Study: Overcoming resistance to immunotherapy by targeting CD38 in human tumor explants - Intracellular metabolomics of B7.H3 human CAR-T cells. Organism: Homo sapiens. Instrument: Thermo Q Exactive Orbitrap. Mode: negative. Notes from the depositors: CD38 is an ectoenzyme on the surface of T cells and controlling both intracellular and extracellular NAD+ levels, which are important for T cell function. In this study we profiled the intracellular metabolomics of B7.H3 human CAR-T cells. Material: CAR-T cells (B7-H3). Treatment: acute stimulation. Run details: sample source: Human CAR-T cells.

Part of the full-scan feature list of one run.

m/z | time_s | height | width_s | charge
93.046 | 247 | 2.8e5 | 31 | -
228.070 | 247 | 2.7e5 | 28 | -
246.033 | 247 | 2.3e5 | 16 | -
455.023 | 247 | 2.2e5 | 39 | -
114.056 | 247 | 1.7e5 | 35 | -
198.040 | 248 | 4.4e5 | 28 | -
124.053 | 248 | 2.3e5 | 24 | -
185.020 | 248 | 1.7e5 | 18 | -
354.987 | 248 | 1.6e5 | 24 | -
247.033 | 250 | 7.6e5 | 32 | 1
429.027 | 250 | 4.2e5 | 39 | -
217.022 | 250 | 2.1e5 | 30 | -
533.113 | 251 | 5.2e5 | 23 | -
154.064 | 251 | 1.7e5 | 31 | -
429.078 | 251 | 1.6e5 | 35 | -
359.035 | 252 | 3.5e5 | 40 | -
267.062 | 252 | 3.3e5 | 29 | -
122.048 | 252 | 2.4e5 | 30 | -
371.062 | 252 | 1.5e5 | 35 | -
153.073 | 252 | 1.5e5 | 15 | -
437.013 | 253 | 5.7e5 | 37 | -
399.056 | 253 | 3.9e5 | 24 | -
275.040 | 253 | 3.8e5 | 22 | -
655.127 | 253 | 3.0e5 | 15 | 1
103.040 | 253 | 2.1e5 | 22 | -
155.071 | 253 | 1.7e5 | 37 | -
395.063 | 253 | 1.6e5 | 28 | -
133.040 | 254 | 1.2e6 | 31 | -
443.111 | 254 | 6.4e5 | 14 | 1
107.061 | 254 | 2.8e5 | 30 | -
277.044 | 254 | 2.2e5 | 32 | -
436.016 | 254 | 1.5e5 | 32 | -
532.141 | 255 | 3.8e5 | 30 | -
442.114 | 255 | 1.7e5 | 10 | -
155.082 | 257 | 6.1e5 | 23 | -
153.990 | 257 | 2.9e5 | 15 | -
379.068 | 257 | 1.6e5 | 15 | -
409.079 | 257 | 1.5e5 | 20 | -
285.025 | 258 | 1.1e6 | 20 | 1
241.035 | 258 | 6.1e5 | 18 | -
367.105 | 258 | 5.2e5 | 9 | -
184.080 | 258 | 3.7e5 | 32 | -
123.061 | 258 | 2.6e5 | 32 | -
371.126 | 258 | 1.9e5 | 10 | -
195.041 | 259 | 6.0e5 | 27 | -
366.121 | 259 | 3.4e5 | 12 | -
283.029 | 259 | 3.3e5 | 15 | -
123.060 | 259 | 2.3e5 | 24 | -
253.130 | 259 | 2.2e5 | 25 | -
238.035 | 259 | 2.2e5 | 36 | -
299.026 | 259 | 1.8e5 | 31 | -
366.109 | 259 | 1.6e5 | 9 | -
103.003 | 260 | 1.1e6 | 20 | -
325.115 | 260 | 1.7e5 | 31 | -
394.965 | 261 | 5.1e5 | 29 | -
224.056 | 261 | 1.5e5 | 36 | -
134.061 | 261 | 1.5e5 | 27 | -
86.025 | 262 | 2.4e5 | 180 | -
120.056 | 263 | 1.3e6 | 5 | -
136.051 | 263 | 1.2e6 | 5 | -
147.067 | 263 | 1.2e6 | 5 | -
139.051 | 263 | 1.2e6 | 42 | -
202.073 | 263 | 1.0e6 | 5 | -
186.078 | 263 | 1.0e6 | 5 | -
119.025 | 263 | 9.5e5 | 5 | -
150.067 | 263 | 9.3e5 | 5 | -
162.067 | 263 | 9.1e5 | 5 | -
189.078 | 263 | 8.9e5 | 5 | -
198.078 | 263 | 8.4e5 | 5 | -
160.051 | 263 | 8.4e5 | 5 | -
187.062 | 263 | 8.1e5 | 5 | -
177.078 | 263 | 7.9e5 | 5 | -
200.094 | 263 | 7.4e5 | 5 | -
172.062 | 263 | 7.3e5 | 5 | -
173.082 | 263 | 7.2e5 | 5 | -
193.061 | 263 | 7.1e5 | 39 | -
105.045 | 263 | 7.1e5 | 9 | -
214.073 | 263 | 6.9e5 | 5 | -
161.047 | 263 | 6.9e5 | 5 | -
216.089 | 263 | 6.8e5 | 5 | -
144.056 | 263 | 6.8e5 | 6 | -
179.057 | 263 | 6.5e5 | 6 | -
134.047 | 263 | 6.4e5 | 10 | -
146.072 | 263 | 6.4e5 | 5 | -
149.047 | 263 | 6.3e5 | 5 | -
146.036 | 263 | 5.8e5 | 5 | -
201.078 | 263 | 5.7e5 | 5 | -
173.046 | 263 | 5.7e5 | 5 | -
190.073 | 263 | 5.6e5 | 6 | -
210.078 | 263 | 5.5e5 | 5 | -
228.089 | 263 | 5.5e5 | 6 | -
166.062 | 263 | 5.3e5 | 5 | -
164.046 | 263 | 5.3e5 | 5 | -
178.062 | 263 | 5.3e5 | 5 | -
184.062 | 263 | 5.1e5 | 6 | -
191.057 | 263 | 5.0e5 | 5 | -
205.073 | 263 | 4.9e5 | 6 | -
225.089 | 263 | 4.8e5 | 5 | -
108.020 | 263 | 4.8e5 | 12 | -
158.047 | 263 | 4.7e5 | 5 | -
